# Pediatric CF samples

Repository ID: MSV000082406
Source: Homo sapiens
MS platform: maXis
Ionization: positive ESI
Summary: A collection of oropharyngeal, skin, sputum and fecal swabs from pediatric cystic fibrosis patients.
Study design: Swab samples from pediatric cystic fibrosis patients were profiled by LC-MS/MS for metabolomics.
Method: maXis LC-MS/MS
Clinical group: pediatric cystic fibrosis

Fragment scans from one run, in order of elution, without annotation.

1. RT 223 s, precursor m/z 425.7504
strong (>30%): 89.056 133.083 167.068 177.110 180.984 182.058 193.084 233.075 284.145 312.019 423.233
medium (5-30%): 136.090 151.069 168.070 175.089 181.054 187.025 403.700

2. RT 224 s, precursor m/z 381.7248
strong (>30%): 89.054 133.083 177.109 221.136 359.180
medium (5-30%): 166.085 167.065 178.105 240.109 251.081 277.095 283.185 284.178 293.147 321.129 359.688 363.171 379.166

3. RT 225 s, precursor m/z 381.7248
strong (>30%): 89.056 133.081 177.111
medium (5-30%): 144.076 149.055 188.100 189.046 196.083 218.094 221.137 227.102 233.068 240.080 240.108 262.120 277.091 337.164 359.179

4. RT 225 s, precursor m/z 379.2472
strong (>30%): 89.056 133.081 177.110 359.186
medium (5-30%): 134.085 175.089 178.110 199.121 205.041 217.099 221.136 231.077 233.074 239.147 243.129 283.172 321.115 375.202

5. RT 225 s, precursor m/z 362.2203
strong (>30%): 105.029 163.072
medium (5-30%): 89.055 133.081 164.075 177.108 181.045 263.078 319.106
weak (<5%): 107.081 111.069 138.060 195.091 234.098 268.103 299.089 301.114 302.095

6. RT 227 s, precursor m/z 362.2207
strong (>30%): 105.029 163.072
medium (5-30%): 105.067 117.054 149.095 164.078 197.004 234.098 263.072 319.104
weak (<5%): 133.080 165.076 175.074 227.057 233.085 251.046 281.115 347.172

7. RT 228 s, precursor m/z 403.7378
strong (>30%): 89.054 133.082 177.108
medium (5-30%): 87.041 124.075 144.072 167.066 217.079 218.095 221.135 233.071 239.145 277.087 283.172 315.085 330.110 331.110 381.197

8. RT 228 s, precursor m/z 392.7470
strong (>30%): 89.055 133.082
medium (5-30%): 105.031 111.065 113.055 117.084 131.063 134.087 143.067 146.087 166.079 177.111 188.093 203.114 221.133 232.119 281.131 285.072

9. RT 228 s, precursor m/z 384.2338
strong (>30%): 133.083 149.056
medium (5-30%): 89.056 90.060 102.063 103.038 105.031 111.069 121.134 124.072 134.078 167.026 167.069 263.122 369.131 375.157 381.219 382.187

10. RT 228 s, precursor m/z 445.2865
strong (>30%): 133.083
medium (5-30%): 89.055 115.036 155.096 177.108 201.097 221.134 223.088 233.075 239.145 247.089 262.129 267.096 277.147 283.176 319.109 389.160 391.193

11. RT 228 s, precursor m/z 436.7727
strong (>30%): 133.080 177.109 403.207 403.710
medium (5-30%): 89.057 178.112 225.142 247.089 269.088 277.091 337.105 391.192 392.180 404.200 414.195 414.697 435.205 435.236

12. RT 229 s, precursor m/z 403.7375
strong (>30%): 89.056 133.081 177.109
medium (5-30%): 80.049 87.038 90.059 131.068 167.066 199.093 219.073 221.139 233.071 239.149 240.111 283.178 330.111 381.200 383.148

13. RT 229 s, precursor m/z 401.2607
strong (>30%): 133.083 177.106 217.083 315.085 383.146
medium (5-30%): 89.054 102.063 107.044 167.066 205.086 221.132 240.110 264.082 311.129 330.109 339.122 353.097 399.302

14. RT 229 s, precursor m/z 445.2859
strong (>30%): 89.053 133.082 177.109
medium (5-30%): 124.079 133.043 155.066 167.064 175.092 221.140 222.138 237.149 239.148 283.172 287.111 287.142 370.168 375.114 385.081

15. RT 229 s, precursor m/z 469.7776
strong (>30%): 89.055 133.079 177.108 283.172
medium (5-30%): 134.084 166.086 175.096 178.110 195.122 210.109 221.134 254.151 261.109 263.123 289.093 309.186 392.197 411.103

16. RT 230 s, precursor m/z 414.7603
strong (>30%): 89.055 133.083 177.109
medium (5-30%): 80.050 87.039 111.073 134.085 144.071 146.090 155.096 195.120 210.110 221.136 233.075 261.114 283.170 331.173 413.208

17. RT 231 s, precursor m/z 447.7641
strong (>30%): 89.057 133.083 177.113
medium (5-30%): 87.042 149.056 151.092 175.095 188.100 221.142 225.148 227.092 232.126 237.058 239.145 261.128 265.148 283.172 415.711

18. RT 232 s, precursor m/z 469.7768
strong (>30%): 133.082 177.110
medium (5-30%): 89.057 111.067 131.064 134.086 144.074 166.089 175.098 183.143 188.101 221.133 233.076 239.148 283.169 409.199 447.238 467.260

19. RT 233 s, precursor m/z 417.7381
strong (>30%): 233.077 245.067 263.077
medium (5-30%): 89.054 123.038 133.084 149.058 167.068 173.058 191.068 205.079 246.069 247.095 264.079 281.088 330.108 343.120 415.155

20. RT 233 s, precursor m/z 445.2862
strong (>30%): 89.055 133.082 177.108
medium (5-30%): 124.076 131.066 134.085 175.094 178.112 195.120 221.136 239.147 261.105 283.174
weak (<5%): 155.095 188.101 199.094 233.077 262.118

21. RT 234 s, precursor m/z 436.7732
strong (>30%): 89.056 133.083 177.109
medium (5-30%): 87.040 102.062 111.068 117.086 124.078 155.096 166.083 175.096 178.111 221.135 239.148 261.123 263.077 283.174 435.230

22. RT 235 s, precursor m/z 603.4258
strong (>30%): 263.147 415.271
medium (5-30%): 227.116 245.131 264.151 281.162 416.274 433.286
weak (<5%): 246.136 417.277

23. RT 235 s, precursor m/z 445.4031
strong (>30%): 133.117 177.156
medium (5-30%): 89.079 124.109 144.110 155.140 166.131 180.146 195.168 221.189 233.136 239.206 261.174 283.250
weak (<5%): 134.120 243.210 268.164 353.749

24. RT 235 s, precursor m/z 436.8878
strong (>30%): 133.117
medium (5-30%): 89.078 124.110 134.121 146.130 163.110 177.157 197.190 221.192 239.204 247.162 251.192 263.148 283.250 359.229 399.291 435.297 435.348

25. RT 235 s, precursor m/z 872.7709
strong (>30%): 133.117 177.155 872.763
medium (5-30%): 89.078 117.117 131.101 175.136 221.193 239.206 265.226 283.248 309.266 353.306 371.324 441.382 485.421 855.744 856.749

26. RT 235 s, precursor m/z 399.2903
strong (>30%): 211.142 229.149 247.164
medium (5-30%): 191.124 193.118 212.137 230.151 231.147 248.167 249.163 381.275 399.290
weak (<5%): 105.059 190.104 194.122 203.122 213.131 383.272

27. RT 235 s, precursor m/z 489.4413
strong (>30%): 89.078 133.118 177.154
medium (5-30%): 80.070 124.110 134.119 146.092 164.145 166.133 188.150 221.193 239.202 244.146 265.230 283.247 300.185 319.189 399.286

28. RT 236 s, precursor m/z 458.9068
strong (>30%): 89.079 133.116 177.156
medium (5-30%): 80.071 102.091 131.102 134.121 155.138 166.129 178.159 188.143 195.173 210.161 221.193 239.211 263.147 283.244 399.277

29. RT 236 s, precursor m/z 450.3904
strong (>30%): 89.077 133.117 177.155
medium (5-30%): 102.090 124.110 134.122 155.141 166.134 221.192 239.211 260.156 261.172 283.247 431.315 447.347 447.855
weak (<5%): 287.212 415.273

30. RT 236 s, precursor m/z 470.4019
strong (>30%): 89.078 133.117 177.156
medium (5-30%): 102.089 124.109 131.100 134.120 144.112 155.136 166.131 175.138 188.148 195.174 210.166 221.193 239.210 265.233 283.248
